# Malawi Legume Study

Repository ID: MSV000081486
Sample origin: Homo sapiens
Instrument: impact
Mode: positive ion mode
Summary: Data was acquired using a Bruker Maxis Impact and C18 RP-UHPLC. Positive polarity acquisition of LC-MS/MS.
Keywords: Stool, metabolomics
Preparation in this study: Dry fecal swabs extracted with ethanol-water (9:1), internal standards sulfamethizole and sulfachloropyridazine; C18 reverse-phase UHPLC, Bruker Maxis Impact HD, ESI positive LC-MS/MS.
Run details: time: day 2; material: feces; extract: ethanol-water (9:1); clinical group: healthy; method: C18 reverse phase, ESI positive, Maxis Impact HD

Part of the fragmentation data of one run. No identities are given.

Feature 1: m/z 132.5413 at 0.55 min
    86.0965/100
    87.0978/12
    110.0329/5
    122.0190/4
    127.1230/5

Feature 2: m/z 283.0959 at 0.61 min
    84.9593/13
    102.9718/12
    111.1099/6
    134.0618/7
    136.0755/8
    156.0342/10
    166.1002/9
    168.0456/10
    174.0411/11
    182.0790/7
    183.0852/6
    184.0250/13
    192.0504/8
    195.0361/7
    202.0384/100
    205.0157/9
    220.0495/56
    226.1267/7
    241.0788/6
    249.1349/6
    262.0577/6
    283.0941/17

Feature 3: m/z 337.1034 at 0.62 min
    84.0815/11
    130.0844/5
    133.0321/5
    136.0752/5
    144.1015/5
    166.0857/6
    173.1257/11
    186.1013/6
    191.1042/7
    192.0834/6
    195.1589/6
    199.0603/5
    225.0338/5
    235.1439/6
    239.0924/6
    260.1311/8
    267.2119/7
    271.0152/5
    304.1609/5
    329.6825/10
    335.2236/7
    337.1052/100

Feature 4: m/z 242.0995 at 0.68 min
    83.0611/8
    84.9611/10
    105.0341/8
    112.0350/8
    114.0600/10
    119.9990/8
    123.0448/7
    128.0436/8
    130.0491/9
    145.0671/8
    175.0295/8
    180.1083/12
    181.1248/9
    183.0650/7
    193.0340/8
    195.1284/10
    197.1287/12
    199.1233/7
    219.9770/8
    229.0695/8
    232.0427/8
    242.0972/100

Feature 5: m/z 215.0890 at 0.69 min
    84.9604/6
    108.9463/5
    116.0525/5
    119.9492/4
    125.0732/4
    128.0249/4
    129.0665/5
    139.0057/4
    141.0991/7
    142.0882/10
    150.0893/5
    151.0450/4
    158.0818/5
    159.1225/4
    167.0161/5
    169.0444/6
    171.1351/5
    179.0855/6
    198.1033/4
    203.9601/4
    206.0729/4
    215.0879/100

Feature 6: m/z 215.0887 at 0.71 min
    84.0801/6
    95.0497/5
    100.0373/6
    102.1104/6
    116.0735/12
    118.9984/6
    125.0672/7
    132.0553/5
    152.0705/11
    155.0451/7
    156.0584/5
    157.0762/6
    160.0638/6
    170.9283/8
    174.9567/5
    175.0157/5
    186.1276/6
    197.9949/6
    198.0542/9
    202.1306/9
    204.0571/5
    215.0887/100

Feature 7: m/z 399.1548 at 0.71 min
    84.0833/3
    101.0565/3
    114.0571/3
    123.0599/3
    140.0677/9
    149.1359/4
    177.0206/3
    193.1109/34
    194.1098/5
    218.9843/4
    225.0813/4
    242.0990/4
    251.0552/4
    266.1032/7
    270.1569/5
    285.9953/3
    333.1525/3
    362.9518/3
    366.9944/3
    381.0423/3
    390.2078/4
    399.1554/100

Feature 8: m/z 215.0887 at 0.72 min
    84.0449/7
    84.0810/5
    114.0528/7
    115.0384/6
    116.0671/11
    129.0626/6
    129.9744/6
    132.1062/9
    134.0274/7
    156.0409/9
    159.0790/6
    168.0474/6
    169.0513/6
    169.9148/5
    177.9996/4
    182.0470/9
    190.9572/5
    194.0829/9
    197.0983/5
    198.9792/4
    207.1298/6
    215.0893/100

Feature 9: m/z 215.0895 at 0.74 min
    111.0719/5
    113.0659/4
    116.0662/8
    122.0573/4
    127.0323/5
    128.0650/5
    129.1031/5
    130.0606/4
    141.0499/5
    145.0332/4
    155.1082/8
    156.0205/5
    166.0503/4
    169.0056/4
    172.0432/4
    174.0417/6
    179.0644/5
    188.0565/5
    195.0684/5
    197.0797/4
    208.0855/6
    215.0904/100

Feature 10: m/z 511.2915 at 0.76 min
    123.0569/8
    125.9854/7
    138.0187/6
    155.1226/17
    203.0971/6
    208.7945/8
    217.1189/12
    240.9570/6
    245.0778/6
    251.0702/7
    252.0706/7
    265.0841/23
    309.0564/6
    313.0345/6
    322.1430/7
    324.1280/7
    398.0737/8
    467.0568/8
    476.2645/6
    493.2853/42
    494.2882/10
    511.2915/100

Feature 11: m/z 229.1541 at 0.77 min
    84.0440/7
    86.0940/6
    107.0634/7
    114.9694/7
    126.0771/9
    129.0709/9
    129.1034/6
    142.0889/7
    146.0616/7
    163.9432/9
    165.1403/10
    182.9457/8
    183.1210/9
    186.1119/7
    186.9675/9
    187.1102/7
    195.0381/9
    202.0872/7
    204.9650/8
    219.0078/11
    225.0514/8
    229.1526/100

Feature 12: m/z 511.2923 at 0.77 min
    120.0563/15
    136.0524/11
    155.1196/11
    179.0859/9
    195.1304/10
    197.1304/9
    203.9944/11
    204.0873/10
    225.0892/9
    244.1755/9
    254.1873/12
    265.0935/9
    292.0728/9
    335.8795/10
    418.1661/10
    419.2068/14
    428.1374/15
    492.2589/9
    493.2824/61
    494.2898/26
    509.2424/12
    511.2902/100
